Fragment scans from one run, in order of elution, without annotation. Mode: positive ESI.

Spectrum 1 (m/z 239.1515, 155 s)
221.1537 23
211.1680 4
195.2182 17
193.2045 3
179.1131 4
177.1260 27
165.0708 3
151.1383 8
133.0317 100
89.1197 16

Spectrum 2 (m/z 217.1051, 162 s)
199.1074 100
185.1108 12
173.1392 87
159.1641 24
155.1221 63
129.0539 17
127.9132 22
112.0800 12
111.0220 15
102.0386 11

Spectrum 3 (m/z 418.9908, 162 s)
332.2160 2
318.2348 2
313.3553 2
268.9990 8
254.9845 10
225.0387 2
186.9962 100
172.9807 20
104.9927 66
100.1128 2

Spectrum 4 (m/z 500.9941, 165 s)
388.0900 4
268.9999 33
266.1687 3
254.9844 21
187.2325 3
186.9961 100
172.9804 17
128.9548 5
104.9928 49
90.9768 4

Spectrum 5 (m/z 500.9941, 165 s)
482.8758 3
443.2975 4
432.9511 56
427.1845 2
420.2904 2
419.0246 100
417.4130 5
351.0073 13
336.9297 6
269.0638 9

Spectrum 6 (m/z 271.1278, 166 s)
239.2007 37
235.2077 26
229.1928 27
213.0349 86
211.2032 40
201.2186 100
199.9547 27
197.1929 28
189.0488 50
155.0827 40

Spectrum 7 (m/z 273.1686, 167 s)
255.2662 100
216.1668 18
215.0569 26
199.1471 20
189.2051 15
185.0847 41
167.1115 26
159.1527 46
155.1074 16
120.1061 28

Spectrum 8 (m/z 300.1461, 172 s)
283.1754 100
282.2907 22
281.3252 21
268.3360 45
257.1328 10
240.1531 8
228.1256 11
198.9987 10
155.1881 9
100.1362 15

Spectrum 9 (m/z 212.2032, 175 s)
195.1323 100
194.1967 12
180.1941 17
179.2307 16
155.1662 13
148.1889 4
128.1491 8
122.0986 6
110.0981 3
72.0301 50

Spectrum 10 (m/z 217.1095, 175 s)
217.1075 100
207.9702 2
199.0964 3
173.0810 16
155.0709 24
111.8883 2
111.0439 8
106.1193 2

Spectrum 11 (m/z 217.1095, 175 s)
199.2320 43
173.0951 100
158.0963 11
157.0619 10
155.8533 5
155.1037 90
143.0514 15
128.0732 23
113.1463 2
111.1389 15

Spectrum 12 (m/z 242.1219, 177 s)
224.2272 100
207.2132 20
206.1977 4
173.9773 11
165.1732 15
128.1611 14
124.1330 13
112.0998 11
109.1443 17
87.0735 3

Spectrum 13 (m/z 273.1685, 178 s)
255.1655 100
246.1616 5
228.2665 8
227.1822 51
217.1985 3
199.1552 59
187.1723 21
186.1252 35

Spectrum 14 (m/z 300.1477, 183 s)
283.3073 100
272.7809 27
268.3242 49
265.2684 42
241.0042 5
240.2813 5
201.2336 8
112.1357 7
91.0675 9
88.1215 8

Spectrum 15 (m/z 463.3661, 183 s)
446.2141 52
445.1895 26
425.4225 8
420.3643 10
405.3622 8
403.0110 16
381.3845 12
376.3430 100
343.3196 10
275.0576 25

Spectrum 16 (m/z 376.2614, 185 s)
359.3401 28
358.3286 69
341.3830 58
314.2445 24
303.3313 14
302.3336 25
293.3181 100
209.0923 56
191.1843 13
173.0540 17

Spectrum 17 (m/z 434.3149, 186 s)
417.2321 63
416.2163 100
398.7032 41
385.3008 19
376.3540 71
372.9381 19
350.2311 13
334.6831 12
321.0190 15
198.2064 16

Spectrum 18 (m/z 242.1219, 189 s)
225.1859 100
224.2279 66
207.2191 24
200.2477 12
183.1398 17
174.1465 7
173.1953 5
165.1644 16
154.1692 28
57.9869 8

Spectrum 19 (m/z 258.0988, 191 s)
243.0793 8
240.8654 13
230.9629 3
230.1436 14
201.1814 5
156.1501 100

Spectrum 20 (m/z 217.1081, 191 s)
199.1919 100
173.1912 52
161.1357 2
157.1636 4
155.1537 56
129.0781 2
125.1677 11
111.0931 23

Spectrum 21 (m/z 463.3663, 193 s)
446.2626 12
445.3433 3
427.3451 2
419.1276 1
405.7340 1
403.2014 2
381.1162 2
376.8883 2
376.2765 100
275.1894 14

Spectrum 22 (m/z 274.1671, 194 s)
257.2290 17
239.1826 13
230.2509 13
216.2433 17
212.1495 3
206.0410 5
172.1369 100
170.1102 16
143.1655 6
116.0957 27

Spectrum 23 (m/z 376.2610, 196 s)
359.2472 13
358.2726 100
341.1586 12
314.3233 10
302.1726 67
293.1693 95
292.3028 11
209.0685 97
191.1208 10
173.1128 9

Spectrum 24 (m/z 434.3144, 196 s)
417.2117 26
416.4920 18
415.4957 7
390.2128 17
376.2684 100
337.2184 6
325.0142 8
323.0244 7
294.2283 11
110.9720 6

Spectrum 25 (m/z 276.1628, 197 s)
259.0571 19
258.2703 16
257.2539 7
234.1279 22
232.0367 8
218.2750 100
216.1891 8
206.0812 6
175.0374 7
156.0263 8

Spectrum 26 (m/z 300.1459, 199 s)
283.3076 100
282.3197 56
281.2967 35
280.0054 39
264.2893 13
259.0630 12
200.2089 26
171.0286 8
163.0812 18
127.0312 10

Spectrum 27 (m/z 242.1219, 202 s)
225.1740 100
224.0788 65
207.1888 44
183.2267 8
182.0975 13
174.2008 4
156.9737 3
142.0571 18
127.0740 4
99.0339 2

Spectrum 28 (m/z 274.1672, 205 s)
274.1669 100
219.2442 1
190.9140 1
176.8555 1
172.1161 3
144.9666 1
128.9535 4

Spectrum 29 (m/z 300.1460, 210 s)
283.2433 84
282.2853 100
265.2873 14
254.2771 50
252.8727 15
247.2548 19
227.1636 29
226.2205 13
169.2091 19
145.1052 16

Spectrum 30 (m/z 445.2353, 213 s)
429.1876 100
428.3369 15
427.2261 12
387.3158 11
385.3618 5
384.7558 6
363.1129 19
341.1422 11
331.8643 6
239.1787 6

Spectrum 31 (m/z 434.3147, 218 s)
417.2159 22
416.1945 9
415.1904 4
389.8145 4
376.3013 100
372.2484 8
348.9829 3
317.3880 4
281.2712 3
267.3371 6

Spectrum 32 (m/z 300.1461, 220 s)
284.2942 8
283.2459 100
282.2663 41
281.0295 12
272.2649 12
268.3217 29
239.2458 15
211.2467 8
194.0384 11
102.0413 6

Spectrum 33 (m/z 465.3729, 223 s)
448.3223 8
447.3884 25
407.1427 16
389.2368 7
386.8358 14
383.1289 12
378.3378 100
377.3723 59
376.7636 8
249.0540 10

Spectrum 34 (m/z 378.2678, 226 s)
360.3824 13
359.2572 78
358.2801 3
304.2208 7
303.2059 50
302.2069 14
295.2635 9
294.2021 100
293.2078 35
210.2413 5

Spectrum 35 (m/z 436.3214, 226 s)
378.2669 11
377.2653 100
376.2589 12
296.1030 6
277.9557 7
215.0636 6
212.9495 7
168.7961 6
147.1171 11
107.0378 6

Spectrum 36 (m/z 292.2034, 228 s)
275.2802 100
272.8159 19
248.1878 40
238.1481 19
220.1091 28
217.1639 44
209.2045 67
195.0657 22
131.0254 67
125.1151 83

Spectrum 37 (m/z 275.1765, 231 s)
258.1922 9
257.2441 13
247.2731 9
219.2027 100
218.1477 30
217.1558 14
177.0854 5
153.0529 6
141.0920 10
107.0400 21

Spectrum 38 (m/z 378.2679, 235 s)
360.3835 42
359.2952 100
320.3503 16
304.2508 13
303.2651 40
302.2862 14
294.2968 94
293.3362 60
210.2678 10
209.1996 26

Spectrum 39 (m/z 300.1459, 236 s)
284.1252 7
283.3060 100
282.2249 95
273.3116 20
254.1183 8
240.1692 4
239.2654 8
238.3003 2
237.1792 14
199.0462 2

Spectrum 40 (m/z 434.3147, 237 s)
425.9612 11
418.3086 7
417.2967 18
416.4254 24
376.3543 100
361.9397 11
351.2099 8
335.2396 9
316.9490 9
216.1469 7

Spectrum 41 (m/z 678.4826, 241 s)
661.5364 100
660.8997 13
549.4826 11
535.4154 3
441.3963 3
335.3212 3
323.2485 5
321.3247 5
277.2328 9
263.0793 2

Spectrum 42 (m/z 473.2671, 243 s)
456.3053 81
441.3468 33
415.2045 53
413.3803 100
397.2983 44
391.2861 79
357.2289 69
321.0920 34
313.1198 44
239.1882 70

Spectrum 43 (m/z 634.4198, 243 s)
618.0625 4
617.4240 100
616.7742 16
573.4896 4
505.2873 16
323.1183 3
279.2413 5
277.2500 6
235.1642 5
175.0589 4

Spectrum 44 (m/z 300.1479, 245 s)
283.2923 64
272.2825 15
264.0880 3
240.1588 7
238.2959 100
215.0343 5
212.2674 14
200.2475 2
199.2443 11
195.1149 7

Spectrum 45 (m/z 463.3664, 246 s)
446.2333 33
445.4155 32
431.2671 13
419.2575 10
405.2491 12
403.2632 13
377.0107 12
376.3333 100
254.1237 8
129.0134 16

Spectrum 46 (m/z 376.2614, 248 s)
360.1018 28
359.2749 94
358.2644 100
334.3411 30
302.2895 69
293.1956 92
276.1828 42
265.2194 19
209.1659 46
197.1520 22

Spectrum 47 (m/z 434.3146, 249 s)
418.1221 32
417.2699 22
416.4267 68
393.1827 22
376.4077 100
374.3310 26
365.3057 24
352.3337 25
277.2833 17
215.1614 19

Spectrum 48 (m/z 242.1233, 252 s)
225.1373 75
224.2138 100
218.8984 12
197.0734 8
142.0319 11
135.1580 4
128.1091 3
121.0862 6

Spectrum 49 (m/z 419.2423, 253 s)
401.4104 95
400.2755 65
375.1503 66
336.9735 100
331.2722 70
329.7194 62
327.1715 70
275.1489 64
265.3083 75
148.8750 93

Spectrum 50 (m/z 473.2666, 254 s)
456.2681 100
455.1799 47
429.3790 20
415.1505 70
414.1779 26
400.3547 25
357.1140 44
339.0237 21
269.0408 17
240.9508 34

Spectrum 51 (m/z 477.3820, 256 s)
460.2318 100
459.2582 47
419.4798 29
417.2879 57
395.1727 22
376.2869 22
357.2578 18
345.0504 24
285.3262 24
128.8540 28

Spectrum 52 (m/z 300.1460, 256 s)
300.1459 100
282.2796 1
252.0947 1
241.0368 1
239.2210 2
232.1466 1
148.9562 1
100.9920 1

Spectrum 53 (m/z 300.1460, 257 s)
283.1390 34
282.3303 100
254.1266 15
241.1492 19
239.2232 9
238.2930 65
226.1345 16
181.0932 12
167.9179 3
157.1629 5

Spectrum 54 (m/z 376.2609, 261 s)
367.8623 56
359.2770 55
358.2477 100
332.1745 59
331.3779 29
330.0121 36
320.1274 22
293.2211 55
220.0607 18
146.9126 23

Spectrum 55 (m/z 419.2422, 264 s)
401.3211 60
384.1871 29
376.3518 31
359.1696 63
331.9097 29
330.7325 34
293.1419 46
275.2264 69
149.0336 39
127.1378 100

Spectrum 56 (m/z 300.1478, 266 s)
300.1458 100
281.9628 1
270.0560 1
268.2646 1
178.0309 1
167.1701 1
107.8671 1
96.9314 1
96.8859 1
90.1139 1

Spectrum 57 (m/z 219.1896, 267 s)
202.2036 95
191.1771 42
175.1779 100
163.1515 57
161.0864 46
159.0788 66
145.1749 99
133.1452 100
130.0777 59
89.0214 29

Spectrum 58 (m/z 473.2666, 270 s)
456.3241 19
455.2877 100
415.0272 49
413.1187 37
404.9440 24
391.0772 32
388.9623 21
388.1144 20
331.2520 38
315.2656 36

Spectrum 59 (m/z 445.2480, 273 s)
436.8144 18
429.2006 100
428.4454 18
427.4756 22
404.0373 8
369.6969 9
368.7283 17
363.0580 22
341.1771 14
221.0658 8

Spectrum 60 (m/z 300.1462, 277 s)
283.2261 34
282.2914 100
264.3268 13
254.2881 11
241.1409 26
240.1787 8
166.1396 12
154.1857 23
143.0031 8
90.1077 12

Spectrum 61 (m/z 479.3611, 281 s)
461.3655 14
453.8589 5
443.5267 6
434.9752 6
396.8093 16
392.2941 100
380.1689 7
378.2211 5
345.0028 10
296.1491 8

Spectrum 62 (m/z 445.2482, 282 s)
436.7308 28
429.1996 100
428.5208 26
427.3265 34
426.3780 5
369.4172 7
363.0906 35
301.1960 7
263.0136 11
249.9693 7

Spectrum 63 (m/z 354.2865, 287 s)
337.2831 15
175.0858 50
103.0173 100

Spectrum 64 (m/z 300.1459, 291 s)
300.1461 100
270.0979 1
268.2656 1
156.0279 1
133.9837 1
109.9161 1
90.0556 2

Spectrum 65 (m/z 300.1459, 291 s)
283.2684 20
281.2511 11
244.1187 13
240.1970 7
238.2791 100
229.2913 16
225.2581 7
190.2261 11
142.1611 6
99.0624 8

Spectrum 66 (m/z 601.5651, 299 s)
584.4538 15
583.7806 19
541.4824 13
540.7140 8
519.0117 9
517.0524 10
516.1787 15
478.2428 7
447.2770 7
301.2878 100

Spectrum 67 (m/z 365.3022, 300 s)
347.2678 100
329.2153 24
305.0838 15
291.2102 28
282.8915 28
280.8707 25
273.3038 17
271.2495 23
239.2472 22
189.2432 17

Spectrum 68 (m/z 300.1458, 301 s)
282.3036 63
268.2339 30
257.2439 28
238.2223 13
214.1710 10
200.0659 10
181.2101 7
100.1017 21
99.1367 100
90.0899 29

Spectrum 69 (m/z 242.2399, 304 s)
242.2394 42
242.2142 1
242.1750 1
242.1217 25
242.0880 3
241.2720 1
241.2366 100

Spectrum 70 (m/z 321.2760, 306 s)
303.2575 100
291.2607 21
263.0967 27
261.2280 13
259.2141 11
251.1833 12
234.1635 19
215.1826 81
200.1873 14
173.2222 27

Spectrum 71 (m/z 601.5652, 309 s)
584.4256 51
567.0143 30
556.9138 44
543.2926 100
527.3431 37
520.1858 34
429.2178 39
407.5005 69
349.8521 87
309.0409 39

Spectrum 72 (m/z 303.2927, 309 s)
242.2698 100
241.2929 38
240.2785 20
221.0293 3

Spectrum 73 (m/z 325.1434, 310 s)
325.1432 100
321.9675 4
304.8802 3
264.2332 20
242.1915 4
221.1134 3
173.9130 3
142.9391 88
100.0108 4

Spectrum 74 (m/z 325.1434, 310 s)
310.3039 18
307.2531 94
282.2120 11
279.8694 10
264.2417 100
263.2507 7
235.1646 6
227.0943 6
179.2041 7
142.9240 31

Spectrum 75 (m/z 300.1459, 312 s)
300.1458 100
297.2220 1
282.2437 4
268.2642 1
255.0802 1
211.2066 1
189.2381 1
180.8238 1
108.0550 1
90.0552 6

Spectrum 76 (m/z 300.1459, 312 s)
283.2549 24
282.3351 100
281.6908 10
273.3065 2
256.2958 3
243.8471 2
236.9250 1
226.2344 1
132.0620 1
90.0654 27

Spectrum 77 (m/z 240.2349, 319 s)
222.2007 100
207.2596 32
194.1027 37
183.1713 21
180.1412 40
168.2151 37
164.1909 12
141.0527 10
136.1121 22
133.1325 34

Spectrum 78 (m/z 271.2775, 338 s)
271.2753 73
254.2487 16
240.2330 100

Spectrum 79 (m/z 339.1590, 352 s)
339.1591 100
336.6617 1
323.6647 1
298.8064 1
275.7145 1
271.7419 1
241.2557 1
192.0996 1
177.8310 1
142.9392 85

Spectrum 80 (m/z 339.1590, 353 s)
321.3673 63
304.1969 9
283.1779 19
281.0391 15
279.1884 13
250.1724 6
247.2912 10
239.2628 8
142.8940 100
84.1032 5

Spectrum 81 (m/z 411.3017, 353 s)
402.8998 8
393.4031 20
354.0784 5
353.3182 21
351.2718 7
329.0930 10
311.6917 24
271.1919 16
246.9720 6
117.1449 100

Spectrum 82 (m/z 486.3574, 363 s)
469.3926 78
468.3264 12
466.7937 3
428.1349 4
427.2411 2
399.2368 100
392.9601 3
360.2210 8
359.1443 3
292.3106 3

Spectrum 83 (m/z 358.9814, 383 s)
342.3013 27
341.4052 43
340.3842 100
331.3513 23
316.2436 13
281.8591 25
247.0896 12
220.1341 13
211.0225 17
165.1749 18

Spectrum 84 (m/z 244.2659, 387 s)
234.7893 10
226.2671 100
181.2241 7
176.2292 11
155.1808 22
129.1437 2
62.0826 50

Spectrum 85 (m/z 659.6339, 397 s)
642.6040 100
641.9466 39
601.1765 44
599.0131 23
578.2648 20
507.5142 21
460.2888 49
459.3077 19
331.2977 20
330.2636 19

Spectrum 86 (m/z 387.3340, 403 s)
379.3336 5
369.2725 11
355.2553 3
329.3183 100
328.3553 8
327.3760 12
291.3084 3
289.1844 3
255.0504 3
85.0273 4

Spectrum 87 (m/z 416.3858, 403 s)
400.0275 4
399.3430 17
398.3123 8
384.2487 5
370.2170 4
331.2022 5
329.3823 100
305.8675 4
119.0770 5
88.0412 86

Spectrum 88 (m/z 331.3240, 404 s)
270.2708 100
269.2677 32
268.2640 13
116.0903 1
115.0873 1
104.9927 1

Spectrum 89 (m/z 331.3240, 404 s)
270.2684 65
269.2740 100
268.2860 20

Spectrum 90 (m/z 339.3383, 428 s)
322.3463 5
321.2977 27
304.3189 4
281.1090 4
266.3002 12
265.3150 7
151.1604 5
128.1381 3
114.0465 32
84.0752 100

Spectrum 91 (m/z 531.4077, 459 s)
531.4123 1
513.3943 2
186.0786 25
185.0778 36
184.0742 100
125.0002 1
105.1109 1
104.1074 4

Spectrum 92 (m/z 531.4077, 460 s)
513.4704 47
512.4578 68
511.5008 2
472.3667 2
186.0698 13
185.0612 33
184.0806 100
124.9563 2

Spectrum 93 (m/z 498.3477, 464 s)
481.2770 2
480.3427 100
479.3464 26
478.3252 5
185.9709 8
185.0079 13
183.9924 29
105.1389 3
104.0536 9

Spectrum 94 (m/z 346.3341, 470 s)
328.3454 27
272.3249 100
254.3163 58
172.1990 12
156.1494 13
149.1497 13
135.1297 32
121.0540 22
97.0718 16
81.0347 12

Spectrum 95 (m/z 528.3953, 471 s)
511.3945 20
489.3345 6
335.2486 6
322.2790 6
295.9337 6
284.1727 5
211.1891 5
184.0742 100
183.2215 5
104.1071 34

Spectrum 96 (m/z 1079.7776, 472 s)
552.3854 1
551.3845 53
543.4193 1
493.3146 2
492.3105 100
491.3044 2
346.3351 2
184.0741 2
146.9826 4
104.1076 69

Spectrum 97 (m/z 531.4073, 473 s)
531.4089 6
513.3981 2
512.3944 10
347.3388 1
258.1114 2
186.0786 5
185.0779 26
184.0742 100
105.1107 10
104.1075 43

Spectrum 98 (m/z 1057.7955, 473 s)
543.4168 1
530.4048 2
529.4014 100
528.3959 2
511.3908 15
346.3344 2
258.1111 3
184.0740 78
125.0002 1
104.1074 56

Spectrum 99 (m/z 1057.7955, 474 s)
998.6491 1
632.4679 21
631.5706 2
543.4112 6
530.4335 1
529.6605 100
528.5601 5
511.4128 14

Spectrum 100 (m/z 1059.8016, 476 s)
531.4068 41
530.4045 62
529.4007 44
512.3926 10
511.3901 8
186.0785 7
185.0777 15
184.0740 100
105.1106 16
104.1073 81

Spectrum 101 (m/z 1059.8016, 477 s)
634.4693 16
633.4829 25
632.4736 15
544.3881 7
531.3846 61
530.3926 100
529.3919 80
513.3865 9
512.3740 19
511.3708 11

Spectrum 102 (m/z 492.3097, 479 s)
492.3094 100
448.2841 3
368.3167 1
346.3344 13
146.9823 20

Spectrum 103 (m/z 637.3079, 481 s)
581.7980 100
581.0956 76
525.2045 12

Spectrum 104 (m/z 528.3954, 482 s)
511.3495 16
510.3773 100
509.4842 4
497.1035 2
484.2649 1
471.2298 2
184.0152 35

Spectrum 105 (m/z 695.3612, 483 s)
668.3672 24
635.5557 20
628.4379 26
613.4358 100
531.3829 45
506.4070 37
491.4657 27
451.4761 22
412.8475 24
184.0969 25

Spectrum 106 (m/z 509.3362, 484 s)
491.3950 100
490.5662 12
465.4513 37
453.3761 3
447.4340 32
386.4283 11
368.3853 39
367.3712 14
184.1531 6
164.0642 4

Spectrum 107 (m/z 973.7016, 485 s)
912.6545 6
488.3363 2
487.3554 100
470.1387 1
469.4012 14
468.5269 2
346.3326 17

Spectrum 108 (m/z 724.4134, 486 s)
707.5269 97
706.6919 100
705.4969 17
695.6555 13
679.4173 23
637.4988 36
634.1455 11
619.6476 22
591.7404 17
329.3236 17

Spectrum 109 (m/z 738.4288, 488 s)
729.4769 49
721.6666 78
720.7128 100
719.5472 46
680.2250 28
544.4594 34
534.4398 32
440.3684 36
431.4260 28
307.2452 51

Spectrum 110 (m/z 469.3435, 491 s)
452.4264 4
451.3711 13
440.4883 2
427.0048 3
426.2967 100
413.1376 30
353.3458 1
337.2596 2
239.1949 1
155.1352 2

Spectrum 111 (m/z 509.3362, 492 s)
491.3823 15
490.3231 1
467.1906 1
466.3164 100
465.3456 3
448.3281 97
447.4578 4
386.4377 1
184.0672 2

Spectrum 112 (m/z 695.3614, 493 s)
678.5685 19
677.4960 34
635.1979 24
619.3596 21
613.2616 100
607.4658 25
531.2993 26
506.4244 30
505.2550 29
362.8525 23

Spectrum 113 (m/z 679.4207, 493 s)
679.4205 100
662.4053 14
661.3615 14
636.3690 1
621.5066 1
618.4016 1
564.4783 1
401.2120 6
379.2234 1
291.2117 1

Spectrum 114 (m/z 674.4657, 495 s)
657.3550 44
656.0253 16
639.4551 26
601.4216 56
600.6843 24
583.3322 10
545.2430 100
544.1380 12
527.3885 11
489.2887 10

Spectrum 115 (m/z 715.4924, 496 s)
697.4523 87
657.4909 49
633.3240 34
630.0468 32
617.6447 42
603.6864 36
551.2799 40
527.5946 100
459.3073 78
311.1664 32

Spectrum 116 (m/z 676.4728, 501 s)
659.3667 6
658.4022 14
641.5406 10
618.3141 10
616.3463 8
603.3476 6
594.2935 5
547.6219 6
545.8601 7
184.0426 100

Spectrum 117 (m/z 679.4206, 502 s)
662.4666 100
661.4304 39
642.4283 2
618.6871 5
556.5807 2
401.3244 13
353.1673 2
336.3213 2
298.2703 2
291.2459 4

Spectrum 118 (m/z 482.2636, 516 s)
482.2620 72
439.2205 7
421.2106 100
324.0097 1
307.3018 1
185.9943 2
184.0752 3
167.9804 35
118.0526 1
104.1089 13

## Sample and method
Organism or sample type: Homo sapiens
Instrument: LTQ Orbitrap Velos
Run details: time: 48 h; strain: HEK293T; material: cells
Title: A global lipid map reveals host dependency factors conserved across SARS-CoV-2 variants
